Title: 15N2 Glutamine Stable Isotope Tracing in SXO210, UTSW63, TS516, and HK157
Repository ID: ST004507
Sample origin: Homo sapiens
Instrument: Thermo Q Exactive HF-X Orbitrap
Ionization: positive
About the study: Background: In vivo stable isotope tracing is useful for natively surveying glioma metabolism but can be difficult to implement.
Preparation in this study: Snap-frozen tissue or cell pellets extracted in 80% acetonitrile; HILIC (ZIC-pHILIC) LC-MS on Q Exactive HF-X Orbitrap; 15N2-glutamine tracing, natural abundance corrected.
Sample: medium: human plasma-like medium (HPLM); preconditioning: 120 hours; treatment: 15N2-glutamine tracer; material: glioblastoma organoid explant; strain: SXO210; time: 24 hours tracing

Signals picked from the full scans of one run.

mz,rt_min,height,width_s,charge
127.086,14.14,3.4e4,10,-
185.091,14.14,3.2e4,23,-
370.981,14.18,5.9e4,15,-
388.252,14.18,5.4e4,18,-
206.066,14.18,4.7e4,35,-
148.060,14.18,3.7e4,18,-
155.106,14.18,3.6e4,8,-
332.047,14.18,3.5e4,9,-
137.070,14.18,3.3e4,12,-
74.096,14.20,1.2e6,9,-
149.023,14.20,1.1e6,17,1
404.175,14.20,1.1e5,36,-
170.128,14.20,1.1e5,16,-
132.076,14.20,9.7e4,6,-
175.089,14.20,5.4e4,17,-
198.185,14.20,4.7e4,8,-
316.949,14.20,3.4e4,14,-
245.071,14.20,3.1e4,13,-
405.197,14.22,1.5e5,70,-
86.096,14.22,1.4e5,29,-
390.875,14.22,1.4e5,50,-
372.099,14.22,1.2e5,27,-
314.917,14.22,9.3e4,59,-
156.101,14.22,3.7e4,10,-
158.117,14.22,3.3e4,8,-
171.112,14.24,1.2e6,24,-
188.175,14.24,6.8e5,39,-
166.107,14.24,3.3e5,82,-
226.179,14.24,2.5e5,108,-
262.200,14.24,2.4e5,88,-
151.115,14.24,2.0e5,72,-
131.081,14.24,1.7e5,9,-
172.152,14.24,1.4e5,25,-
502.371,14.24,1.4e5,31,-
194.084,14.24,1.1e5,43,-
200.058,14.24,1.1e5,96,-
158.154,14.24,1.1e5,43,-
546.397,14.24,1.1e5,70,1
128.081,14.24,8.9e4,72,-
87.055,14.24,8.5e4,42,-
170.117,14.24,7.9e4,39,-
200.164,14.24,7.7e4,24,-
297.158,14.24,7.4e4,18,-
132.065,14.24,7.1e4,13,-
155.081,14.24,7.0e4,27,-
241.154,14.24,6.2e4,49,-
161.050,14.24,6.2e4,9,-
384.220,14.24,5.5e4,15,-
354.283,14.24,5.1e4,20,-
432.278,14.24,5.1e4,18,-
95.043,14.24,4.6e4,68,-
449.112,14.24,4.4e4,38,-
300.200,14.24,4.4e4,9,-
207.123,14.24,4.0e4,14,-
150.078,14.24,3.9e4,44,-
98.071,14.24,3.2e4,13,-
430.090,14.26,1.3e5,16,-
246.206,14.26,9.7e4,20,-
239.148,14.26,7.5e4,16,-
239.138,14.26,6.4e4,67,-
397.293,14.26,3.4e4,12,-
212.098,14.28,2.9e5,21,-
198.000,14.28,2.6e5,67,-
275.977,14.28,2.1e5,59,-
136.021,14.28,1.4e5,122,-
222.054,14.28,9.2e4,16,-
400.242,14.28,6.8e4,68,-
347.334,14.28,5.4e4,16,-
496.301,14.28,5.1e4,10,-
123.078,14.28,4.2e4,23,-
304.898,14.28,3.5e4,9,-
212.038,14.30,9.2e4,13,-
340.949,14.30,6.7e4,39,-
252.143,14.30,4.9e4,18,-
118.110,14.30,4.0e4,12,-
375.936,14.32,2.1e5,70,-
369.120,14.32,2.0e5,101,-
264.010,14.32,1.7e5,70,-
225.205,14.32,1.6e5,15,-
351.936,14.32,1.6e5,70,-
122.107,14.32,1.1e5,9,-
299.977,14.32,1.1e5,66,-
122.057,14.32,1.0e5,5,-
373.097,14.32,9.8e4,27,-
258.021,14.32,6.3e4,47,-
148.096,14.32,5.7e4,14,-
142.948,14.32,5.5e4,13,-
74.096,14.34,1.2e6,7,-
212.153,14.34,1.1e5,9,-
81.070,14.34,9.9e4,20,-
257.149,14.34,9.4e4,30,-
118.089,14.34,9.3e4,28,-
274.993,14.34,6.1e4,10,-
129.102,14.34,5.6e4,16,-
191.164,14.34,5.5e4,27,-
239.094,14.35,3.2e5,101,-
227.060,14.35,3.1e5,72,-
122.084,14.35,2.2e5,13,-
132.076,14.35,1.3e5,5,-
293.987,14.35,6.9e4,33,-
101.060,14.35,4.8e4,10,-
204.044,14.37,6.0e5,67,1
122.056,14.37,1.3e5,12,-
311.943,14.37,9.1e4,28,-
257.967,14.37,8.0e4,54,-
195.122,14.37,7.5e4,13,-
307.017,14.37,6.1e4,29,-
454.814,14.37,5.2e4,17,-
281.050,14.37,5.1e4,25,-
358.959,14.37,3.9e4,8,-
406.850,14.37,3.4e4,13,-
325.052,14.37,3.4e4,12,-
222.000,14.39,6.1e5,69,1
158.173,14.39,9.5e4,24,-
496.866,14.39,8.6e4,13,-
334.959,14.39,6.5e4,15,-
216.011,14.39,6.5e4,20,-
372.070,14.39,6.3e4,18,-
194.081,14.39,5.0e4,14,-
263.204,14.39,4.7e4,22,-
572.825,14.39,4.6e4,8,-
266.151,14.39,3.3e4,14,-
157.097,14.39,3.2e4,7,-
447.114,14.41,3.1e5,110,-
374.902,14.41,1.9e5,32,-
118.084,14.41,9.3e4,23,-
189.179,14.41,8.8e4,8,-
151.096,14.41,7.0e4,50,-
346.008,14.41,5.8e4,42,-
142.086,14.41,5.6e4,12,-
556.852,14.41,5.2e4,8,-
158.922,14.41,4.2e4,37,-
226.143,14.41,4.0e4,9,-
387.148,14.41,3.9e4,14,-
204.097,14.41,3.7e4,8,-
300.200,14.41,3.6e4,7,-
391.283,14.41,3.5e4,16,-
240.995,14.41,3.3e4,10,-
114.091,14.43,6.6e5,73,-
298.943,14.43,2.1e5,68,-
430.086,14.43,1.8e5,84,-
280.982,14.43,8.3e4,77,-
120.065,14.43,7.8e4,10,-
313.112,14.43,7.8e4,21,-
339.969,14.43,6.0e4,69,-
297.099,14.43,4.7e4,12,-
114.066,14.45,6.2e5,5,-
104.107,14.45,2.3e5,6,-
240.010,14.45,1.9e5,70,-
144.023,14.45,1.7e5,70,-
127.050,14.45,1.5e5,6,-
162.112,14.45,1.4e5,5,-
333.168,14.45,1.3e5,47,-
97.076,14.45,1.1e5,14,-
211.169,14.45,6.2e4,10,-
212.120,14.45,5.5e4,16,-
166.086,14.45,5.3e4,22,-
228.231,14.45,4.5e4,10,-
388.252,14.45,3.6e4,8,-
127.086,14.45,3.4e4,9,-
137.070,14.45,3.3e4,9,-
161.050,14.45,3.2e4,6,-
144.982,14.47,1.2e6,7,-
181.028,14.47,6.0e5,122,1
212.100,14.47,3.0e5,28,-
244.190,14.47,1.4e5,73,-
154.044,14.47,9.0e4,10,-
213.094,14.47,6.8e4,21,-
144.065,14.47,6.1e4,6,-
76.076,14.47,5.4e4,22,-
206.991,14.47,5.3e4,18,-
328.210,14.47,3.8e4,6,-
150.146,14.47,3.7e4,5,-
552.832,14.47,3.5e4,15,-
249.123,14.47,3.4e4,17,-
212.101,14.49,2.5e5,8,-
293.096,14.49,1.1e5,7,-
212.102,14.49,1.0e5,7,-
225.203,14.49,1.0e5,10,-
284.221,14.49,7.9e4,18,-
207.017,14.49,7.1e4,14,-
352.970,14.49,6.4e4,20,-
224.128,14.49,6.1e4,20,-
364.835,14.49,5.2e4,6,-
297.959,14.49,4.2e4,25,-
94.065,14.49,3.9e4,17,-
